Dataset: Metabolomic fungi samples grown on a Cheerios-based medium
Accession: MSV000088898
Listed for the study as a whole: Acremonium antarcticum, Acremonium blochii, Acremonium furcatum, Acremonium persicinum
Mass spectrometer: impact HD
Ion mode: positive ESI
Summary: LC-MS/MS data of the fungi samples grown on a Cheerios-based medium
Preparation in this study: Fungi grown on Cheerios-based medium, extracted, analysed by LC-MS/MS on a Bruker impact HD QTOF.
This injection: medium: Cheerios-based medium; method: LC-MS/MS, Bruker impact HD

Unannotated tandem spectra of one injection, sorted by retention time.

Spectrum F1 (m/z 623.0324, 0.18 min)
    245.9352 4
    289.9414 4
    329.9528 3
    331.9507 4
    333.9468 3
    349.9681 4
    353.9587 4
    373.9667 3
    391.9596 3
    393.9714 15
    395.9702 4
    411.9799 3
    413.9748 11
    415.9713 9
    455.9907 8
    475.9948 17
    477.9869 21
    494.0060 3
    540.0025 61
    541.0112 9
    558.0126 23
    623.0312 100

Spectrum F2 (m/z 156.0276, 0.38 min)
    63.9974 24
    68.9952 4
    79.0201 100
    81.0176 6
    94.0283 5
    95.0092 7
    105.0445 5
    138.0155 6
    156.0288 38

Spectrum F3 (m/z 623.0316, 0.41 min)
    331.9569 15
    332.9331 7
    352.9407 7
    353.9543 4
    354.9380 4
    373.9636 5
    391.9721 5
    393.9700 18
    413.9731 16
    415.9715 18
    455.9816 8
    475.9914 26
    476.9970 5
    477.9891 45
    478.9889 4
    540.0054 100
    541.0130 15
    558.0106 29
    559.0208 5
    602.0151 4
    623.0331 99

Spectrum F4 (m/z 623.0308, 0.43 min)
    289.9426 6
    311.9492 6
    330.9461 5
    331.9529 22
    351.9573 5
    353.9576 5
    393.9712 10
    395.9664 7
    411.9760 5
    413.9734 15
    415.9723 12
    455.9858 17
    457.9783 9
    475.9945 22
    477.9869 25
    540.0053 99
    541.0052 15
    558.0139 28
    559.0185 11
    623.0314 100

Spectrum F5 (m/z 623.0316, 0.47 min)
    267.9443 6
    289.9423 7
    311.9450 10
    331.9542 12
    333.9416 6
    351.9602 11
    373.9653 8
    391.9766 6
    393.9680 21
    413.9780 11
    455.9839 19
    457.9904 9
    475.9890 24
    477.9868 34
    540.0045 97
    541.0107 6
    542.0200 5
    558.0189 25
    623.0312 100

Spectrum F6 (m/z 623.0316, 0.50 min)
    290.9261 5
    291.9428 4
    311.9460 6
    331.9583 4
    349.9591 5
    351.9627 5
    371.9614 5
    373.9651 4
    393.9718 14
    413.9763 10
    415.9767 9
    455.9857 15
    457.9791 7
    475.9967 17
    477.9883 36
    478.9900 4
    540.0070 80
    541.0117 10
    558.0152 20
    623.0336 100

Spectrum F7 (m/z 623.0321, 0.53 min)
    204.9746 3
    265.9457 3
    269.9328 6
    274.9302 3
    329.9568 6
    331.9525 12
    333.9506 6
    351.9578 8
    356.9552 4
    393.9753 14
    395.9585 5
    413.9795 6
    415.9679 10
    455.9889 10
    457.9800 5
    475.9871 12
    477.0040 4
    477.9864 28
    540.0092 100
    540.9968 9
    558.0149 23
    623.0333 85

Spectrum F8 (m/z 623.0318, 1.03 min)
    287.9491 4
    289.9449 6
    290.9251 6
    291.9359 4
    311.9512 5
    331.9525 14
    332.9558 5
    351.9653 7
    353.9498 5
    393.9683 15
    413.9687 12
    415.9731 8
    455.9860 22
    475.9872 12
    477.9848 34
    478.9943 10
    520.0032 4
    540.0069 100
    541.0084 8
    558.0149 25
    559.0189 4
    623.0325 94

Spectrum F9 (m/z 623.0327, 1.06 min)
    206.9674 4
    269.9326 6
    309.9513 4
    311.9474 7
    329.9594 6
    331.9528 14
    333.9519 5
    351.9626 5
    352.9410 4
    373.9684 7
    393.9700 18
    395.9626 4
    413.9745 13
    415.9707 12
    455.9889 11
    475.9904 16
    477.9896 30
    540.0049 69
    541.0039 15
    558.0183 21
    559.0150 4
    623.0331 100

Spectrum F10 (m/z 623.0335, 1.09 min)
    248.9785 5
    288.9305 7
    289.9402 13
    329.9554 5
    331.9517 13
    351.9546 10
    352.9389 8
    353.9589 5
    393.9707 18
    394.9708 5
    413.9800 17
    415.9713 11
    416.9505 4
    433.9777 5
    455.9858 18
    457.9845 5
    475.9901 21
    477.9853 33
    540.0067 96
    541.0057 12
    558.0190 29
    559.0248 8
    602.0274 5
    623.0341 100

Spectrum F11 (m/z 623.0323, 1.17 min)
    125.9895 5
    289.9420 6
    291.9380 6
    331.9527 18
    333.9437 7
    343.0190 5
    349.9667 5
    351.9594 4
    353.9510 5
    393.9702 17
    395.9578 4
    413.9682 7
    415.9696 8
    455.9821 11
    457.9764 8
    475.9858 6
    477.9878 28
    520.0016 4
    540.0047 100
    541.0093 16
    558.0131 24
    559.0198 6
    623.0322 87

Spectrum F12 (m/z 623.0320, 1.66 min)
    125.9905 5
    269.9357 4
    272.9345 4
    289.9432 10
    290.9261 4
    291.9384 4
    329.9549 5
    331.9484 10
    352.9469 4
    353.9631 5
    354.9503 5
    393.9710 30
    395.9737 4
    411.9861 4
    413.9740 11
    415.9686 8
    455.9890 17
    457.9865 4
    475.9885 20
    477.9898 28
    540.0029 79
    541.0110 8
    558.0177 31
    559.0190 8
    623.0335 100

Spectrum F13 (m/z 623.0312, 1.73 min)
    269.9358 7
    271.9333 4
    288.9323 4
    291.9359 4
    331.9482 10
    351.9622 5
    373.9594 4
    393.9680 12
    395.9828 4
    413.9704 9
    415.9722 10
    416.9507 3
    455.9863 18
    475.9907 21
    477.9865 26
    540.0071 78
    541.0030 12
    558.0167 30
    623.0322 100

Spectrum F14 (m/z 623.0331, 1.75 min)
    125.9899 4
    267.9446 4
    289.9446 4
    290.9353 4
    329.9584 5
    331.9508 7
    333.9503 4
    351.9615 5
    353.9599 4
    393.9724 17
    413.9731 8
    415.9677 16
    455.9854 16
    457.9886 4
    475.9936 18
    477.9868 35
    478.9825 5
    494.0031 4
    540.0052 77
    541.0062 8
    558.0162 32
    623.0314 100

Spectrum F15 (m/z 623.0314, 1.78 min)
    208.9598 4
    248.9192 4
    268.9857 4
    269.9395 5
    288.9253 5
    291.9408 5
    292.9251 5
    309.9534 5
    331.9531 7
    333.9473 12
    351.9607 10
    352.9376 5
    353.9484 6
    371.9684 4
    393.9720 24
    395.9715 4
    413.9793 13
    415.9701 14
    455.9855 16
    457.9796 8
    475.9946 14
    477.9913 35
    478.9808 4
    540.0055 83
    541.0069 10
    542.0176 6
    558.0157 32
    623.0304 100

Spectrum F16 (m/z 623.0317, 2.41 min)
    265.9390 4
    289.9426 8
    329.9534 6
    331.9471 8
    336.9417 4
    351.9566 14
    353.9521 6
    379.1712 5
    393.9708 13
    395.9620 4
    413.9754 12
    415.9724 18
    455.9872 18
    457.9832 5
    475.9990 16
    477.9900 34
    478.9857 5
    540.0043 85
    541.0042 10
    558.0142 27
    623.0318 100

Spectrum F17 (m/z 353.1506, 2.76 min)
    81.0727 5
    95.0843 5
    107.0822 7
    123.0814 7
    196.0715 7
    197.0804 10
    210.0927 13
    211.0957 7
    226.1213 100
    227.0881 6
    227.1256 26
    249.0765 5
    293.1337 10
    295.1486 5
    307.1497 6
    351.1807 6
    351.2285 5
    353.1529 10

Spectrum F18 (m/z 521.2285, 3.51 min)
    123.0810 2
    162.0884 8
    179.0679 2
    180.0720 2
    181.0824 4
    209.0756 3
    226.0860 32
    227.0890 2
    229.1534 3
    235.0912 2
    238.0850 5
    249.1118 2
    251.0977 3
    253.1450 3
    265.1451 3
    266.1147 7
    267.1181 4
    280.1453 2
    281.1304 8
    282.1281 4
    295.1177 3
    295.1537 2
    307.1433 34
    308.1512 6
    309.1555 3
    325.1075 3
    325.1552 100
    326.1595 24
    327.1656 4
    377.0989 2
    377.1891 2
    458.1305 2
    519.2705 4

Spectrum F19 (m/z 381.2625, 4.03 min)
    95.0849 2
    107.0845 3
    123.0781 3
    123.1169 3
    133.0989 3
    135.1155 3
    137.0936 2
    143.0826 2
    147.1150 3
    149.1322 2
    153.0544 3
    171.1171 3
    215.0679 3
    227.0721 5
    228.0368 3
    229.0475 3
    243.0637 7
    244.0699 4
    255.0647 4
    256.0732 8
    257.0450 7
    259.0909 2
    271.0590 13
    272.0668 100
    273.0705 16
    284.0314 4
    287.0914 62
    288.0952 19
    294.0504 18
    299.0547 85
    300.0540 13
    301.0593 2
    321.1358 3
    325.0685 63
    331.0822 6
    353.0629 2

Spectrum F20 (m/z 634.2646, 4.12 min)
    123.0415 2
    137.0573 2
    167.0342 5
    193.0489 30
    194.0495 4
    195.0267 8
    197.0774 3
    205.0464 5
    219.0616 2
    226.0849 4
    242.0827 9
    254.0780 2
    256.0997 3
    266.1175 12
    267.1181 3
    273.1114 14
    274.1154 3
    280.1312 3
    282.1121 20
    283.1118 5
    291.1207 6
    308.1278 100
    309.1317 22
    310.1342 4
    326.1378 34
    327.1412 9
    344.1499 7
    345.1543 5
    572.2302 2
    580.2327 3
    598.2460 17
    599.2478 7
    616.2578 6
    617.2610 4
    632.2537 2
    634.2659 40

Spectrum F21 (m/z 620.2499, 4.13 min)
    123.0400 4
    123.0802 5
    137.0546 4
    181.0789 3
    197.0763 4
    200.0693 5
    209.0786 4
    235.0580 7
    242.0819 5
    255.1173 4
    259.0959 65
    260.0964 9
    266.1173 9
    280.1332 3
    282.1101 12
    308.1272 46
    309.1306 8
    326.1383 14
    327.1434 11
    329.1577 3
    333.1669 3
    344.1472 32
    345.1545 7
    383.1497 3
    393.9685 6
    415.9742 5
    455.9890 7
    475.9928 5
    477.9872 9
    540.0071 25
    558.0198 7
    602.2404 11
    603.2429 4
    617.2606 6
    618.2662 6
    620.2504 100

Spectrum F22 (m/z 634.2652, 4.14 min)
    123.0412 2
    137.0564 4
    167.0331 12
    168.0339 3
    181.0833 3
    193.0480 29
    195.0279 16
    200.0702 4
    205.0507 3
    219.0646 3
    226.0862 4
    238.0845 2
    240.1013 3
    242.0800 7
    255.0994 2
    256.0966 4
    266.1182 12
    267.1164 4
    273.1116 9
    280.1316 5
    282.1117 21
    283.1122 2
    308.1277 100
    309.1318 20
    310.1374 3
    326.1379 40
    327.1420 7
    344.1483 21
    345.1502 4
    572.2317 3
    580.2332 3
    598.2438 15
    599.2477 7
    616.2541 12
    617.2673 4
    634.2670 86

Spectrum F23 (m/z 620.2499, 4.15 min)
    123.0380 3
    188.0688 2
    193.0844 2
    200.0708 5
    214.0853 2
    235.0607 10
    236.0675 2
    238.0857 2
    240.1016 3
    242.0826 5
    243.0874 2
    259.0955 45
    260.0993 8
    266.1158 10
    267.1182 2
    280.1301 3
    282.1117 17
    283.1144 4
    284.1250 2
    308.1269 26
    309.1310 6
    326.1359 6
    327.1384 2
    344.1495 14
    345.1545 4
    379.1751 2
    393.9695 3
    455.9855 3
    475.9949 2
    477.9915 5
    540.0054 15
    558.0164 6
    584.2339 2
    602.2343 4
    617.3508 3
    620.2498 100

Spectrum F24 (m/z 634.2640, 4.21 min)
    81.0693 2
    99.0789 2
    167.0324 14
    168.0372 2
    177.0543 1
    193.0491 3
    195.0276 24
    196.0300 3
    197.0787 2
    200.0685 3
    205.0488 2
    214.0852 2
    226.0816 1
    240.0985 1
    242.0798 4
    266.1162 7
    267.1167 2
    273.1107 2
    280.1316 2
    282.1121 11
    283.1147 3
    291.1223 3
    308.1270 20
    309.1296 4
    310.1312 1
    326.1381 16
    327.1404 4
    344.1487 43
    345.1527 9
    346.1544 1
    598.2368 2
    599.2485 1
    616.2554 5
    617.2551 1
    632.2562 1
    634.2656 100

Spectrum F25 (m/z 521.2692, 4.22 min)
    95.0832 10
    97.0637 15
    111.0415 8
    121.0989 9
    123.0776 10
    137.0559 8
    153.0914 19
    161.0918 8
    167.0697 8
    171.0766 9
    177.1668 8
    179.0666 14
    191.1786 15
    194.0588 8
    205.0870 8
    247.0945 11
    255.0852 8
    255.1133 8
    267.1124 9
    281.1281 10
    293.1351 10
    295.1092 13
    309.2182 13
    310.0693 30
    311.0770 30
    312.0782 9
    325.1556 9
    327.0945 41
    328.0812 20
    329.0879 9
    337.1622 8
    502.2564 100
    503.2608 46
    504.2362 15
    519.2833 16
    521.2739 88

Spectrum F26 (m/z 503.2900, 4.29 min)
    311.1023 100
    312.1055 21
    313.1075 3
    365.1492 3
    503.2914 39

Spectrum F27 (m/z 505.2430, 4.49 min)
    81.0688 7
    95.0833 4
    107.0854 5
    109.0281 5
    123.0785 8
    133.0627 6
    137.1277 5
    151.0744 7
    153.0512 4
    153.0862 4
    165.0160 5
    179.0340 6
    179.0688 100
    180.0718 16
    183.0270 4
    189.1624 4
    191.1768 14
    193.0492 9
    197.0802 10
    203.0699 4
    205.0498 6
    209.0812 6
    219.0305 4
    233.1176 13
    234.1203 6
    261.1103 46
    262.1122 6
    263.1176 6
    289.1062 13
    290.1111 4
    311.1075 6
    469.2245 4
    487.2314 6
    503.2949 8
    503.3453 6
    505.2425 22

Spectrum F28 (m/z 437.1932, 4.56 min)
    95.0514 1
    95.0830 2
    97.0637 1
    99.0437 1
    107.0844 2
    109.0987 1
    119.0820 2
    120.0856 1
    121.0974 1
    123.0393 2
    123.0802 4
    125.0602 1
    135.0779 2
    147.1161 1
    163.0375 1
    163.0709 1
    179.0676 2
    189.0528 1
    191.1796 1
    207.1012 1
    207.1344 2
    209.0792 2
    216.0643 1
    235.0956 1
    253.1022 1
    253.1387 1
    295.1093 1
    303.1170 2
    348.1570 2
    349.1902 1
    361.1747 2
    417.2593 1
    434.2658 1
    435.2508 1
    435.2763 1
    437.1935 100

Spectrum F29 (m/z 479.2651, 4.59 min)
    123.0425 5
    149.0822 3
    163.0742 14
    165.0539 3
    167.0690 8
    194.1165 100
    195.1200 12
    209.0799 50
    210.0828 6
    240.1223 96
    241.1256 12
    414.2993 6
    415.3040 2
    460.3069 3

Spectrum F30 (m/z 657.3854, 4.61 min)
    97.0997 2
    121.0992 2
    125.1314 2
    135.1161 3
    153.0899 2
    191.1780 7
    201.1624 4
    209.1893 68
    210.1926 11
    219.1737 7
    229.1584 3
    237.1840 45
    238.1874 6
    247.1684 15
    248.1717 2
    251.1627 2
    255.1951 100
    256.1982 17
    257.1520 2
    265.1792 22
    266.1823 3
    275.1638 5
    283.1902 26
    284.1931 5
    293.1740 13
    294.1783 2
    311.1856 11
    312.1878 2

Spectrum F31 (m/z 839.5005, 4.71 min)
    256.1632 1
    295.1509 1
    419.2398 1
    420.2462 1
    632.3763 1
    811.5021 1
    819.5236 1
    839.5012 100

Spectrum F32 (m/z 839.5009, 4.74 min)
    101.0581 3
    123.0417 2
    123.0791 5
    124.0825 3
    137.0553 3
    151.1108 2
    152.0756 3
    153.0784 2
    179.1071 2
    181.0875 3
    195.0952 3
    209.0783 2
    235.1287 3
    239.1274 2
    251.1218 5
    281.1317 3
    323.1486 2
    325.1300 2
    337.1609 2
    353.1974 2
    383.2049 2
    387.1934 2
    395.2009 2
    399.2104 2
    411.2011 2
    423.1212 3
    427.2167 2
    439.2279 3
    472.2094 2
    509.2494 3
    515.2653 5
    539.2986 2
    811.5083 3
    837.4102 2
    837.4487 3
    839.5014 100

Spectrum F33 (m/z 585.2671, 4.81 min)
    109.0990 5
    112.0975 6
    113.0579 6
    123.0388 13
    123.0805 8
    137.0541 11
    137.0956 5
    151.0701 5
    165.0485 4
    181.0840 11
    185.0436 4
    191.1812 8
    195.0972 5
    197.0786 4
    209.0802 7
    237.1051 7
    251.0851 5
    251.1266 5
    255.1173 4
    280.1317 15
    281.1266 5
    292.1313 8
    293.1337 6
    311.1450 7
    323.1447 5
    339.1658 4
    339.1872 4
    341.1543 5
    399.2510 5
    409.2369 5
    455.3291 20
    456.3186 6
    523.2654 10
    524.2725 5
    583.2782 5
    585.2681 100

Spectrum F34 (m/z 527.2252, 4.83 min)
    123.0448 1
    137.1355 1
    139.0741 1
    149.1347 2
    151.0379 1
    153.0529 2
    153.0911 1
    169.0848 1
    179.0658 1
    181.0818 2
    182.0848 1
    191.0676 1
    193.0497 1
    209.0762 3
    211.0965 1
    225.0755 1
    255.1166 1
    267.1185 1
    347.1968 3
    362.2250 2
    364.2027 1
    389.2069 2
    405.1987 2
    406.2101 1
    407.2206 3
    421.2383 3
    423.2119 4
    424.2217 11
    425.2292 3
    441.2248 3
    442.2313 1
    465.2249 2
    483.2349 41
    484.2382 13
    485.2386 3
    527.2250 100

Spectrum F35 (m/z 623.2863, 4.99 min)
    109.1005 4
    119.0828 4
    123.0773 4
    133.1007 4
    137.1310 5
    145.1008 4
    159.1134 4
    163.1470 7
    165.0521 5
    187.1484 5
    189.1645 8
    197.0791 3
    215.1785 100
    216.1813 16
    287.0909 4
    305.1892 3
    321.1115 3
    345.1803 3
    363.1205 9
    365.1383 4
    377.1361 8
    385.2150 3
    413.9772 3
    455.2574 6
    455.9894 3
    473.2714 17
    474.2755 7
    475.9924 4
    477.9842 3
    483.2507 9
    501.2634 43
    502.2676 19
    503.2729 3
    519.2753 6
    540.0063 10
    558.0206 4

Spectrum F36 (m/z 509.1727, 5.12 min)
    95.0120 11
    123.0404 5
    163.0732 6
    165.0529 51
    170.0569 7
    182.0961 5
    299.1171 5
    327.1129 29
    328.1176 7
    339.1103 6
    342.0984 9
    343.1071 21
    344.1110 6
    355.1084 33
    356.1065 5
    367.1099 6
    369.0855 14
    370.0946 15
    371.1022 100
    372.1056 27
    382.0927 10
    383.1018 54
    384.1087 11
    395.1741 6
    420.1415 4
    421.1531 12
    423.1679 5
    433.1507 5
    438.1579 20
    439.1620 21
    440.1660 6
    451.1624 7
    452.1682 4
    463.2796 5
    465.1824 6
    507.2295 9

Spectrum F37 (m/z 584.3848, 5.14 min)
    97.0742 4
    111.0884 7
    112.0980 77
    113.0581 4
    113.1016 8
    123.0412 5
    123.0778 5
    125.1045 4
    130.0651 5
    137.0569 5
    165.0524 7
    179.0676 10
    181.0854 8
    191.0339 4
    191.1788 14
    203.1135 4
    209.0797 3
    221.1239 7
    243.1737 6
    247.1095 4
    249.1194 17
    255.1282 4
    261.1206 5
    323.1474 4
    329.1558 4
    371.1130 4
    378.2459 5
    396.2472 6
    435.2986 10
    436.3031 5
    453.3117 100
    454.3111 25
    455.3209 9
    581.3613 6
    582.3708 6
    584.3847 79

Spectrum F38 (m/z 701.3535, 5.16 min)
    109.0267 3
    109.0996 4
    121.0999 3
    123.1161 4
    135.1156 4
    137.1309 7
    149.1310 4
    153.0520 3
    163.1460 2
    175.1484 3
    179.0692 100
    180.0723 12
    181.0843 12
    189.1637 5
    191.1780 58
    192.1808 6
    197.0797 26
    198.0822 3
    199.0938 8
    217.0848 5
    275.2018 3
    295.2052 6
    305.1881 5
    323.1997 42
    324.2038 11
    329.1031 3
    341.2106 24
    342.2147 7
    359.2208 6
    485.2566 3
    501.2657 4
    503.2761 3
    519.2739 5
    521.2859 3
    537.2843 4
    539.3032 2

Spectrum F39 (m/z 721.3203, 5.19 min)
    99.0414 10
    123.0410 26
    149.1322 8
    179.0721 11
    179.1048 7
    185.0430 10
    191.1773 21
    199.0545 6
    209.1132 7
    211.0971 7
    249.1095 8
    255.1178 8
    277.1468 8
    283.1144 8
    294.1419 8
    309.1696 7
    313.1601 6
    324.2299 9
    329.1580 8
    333.0559 15
    355.1698 7
    363.1833 9
    365.1328 7
    369.2096 8
    379.2068 7
    381.1900 11
    383.1652 7
    403.1878 7
    429.2956 9
    463.2509 7
    519.2738 6
    525.2465 100
    526.2489 35
    527.2540 14
    719.3496 14
    721.3185 41

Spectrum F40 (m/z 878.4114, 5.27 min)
    191.1801 9
    192.1818 3
    195.1003 4
    266.1150 3
    273.0388 21
    274.0411 5
    282.1096 9
    308.1287 16
    309.1331 6
    326.1367 32
    327.1403 8
    343.0797 12
    344.1486 100
    345.1539 27
    465.2289 3
    501.2649 3
    533.2919 4
    535.2709 6
    536.2719 3
    622.3201 4
    630.3195 4
    648.3325 20
    649.3334 6
    666.3423 9
    667.3479 6
    682.3328 4
    684.3536 89
    685.3541 35
    686.2288 4
    686.3612 7
    795.3929 6
    844.3996 4
    860.4001 12
    861.4048 5
    862.4150 7
    878.4108 66
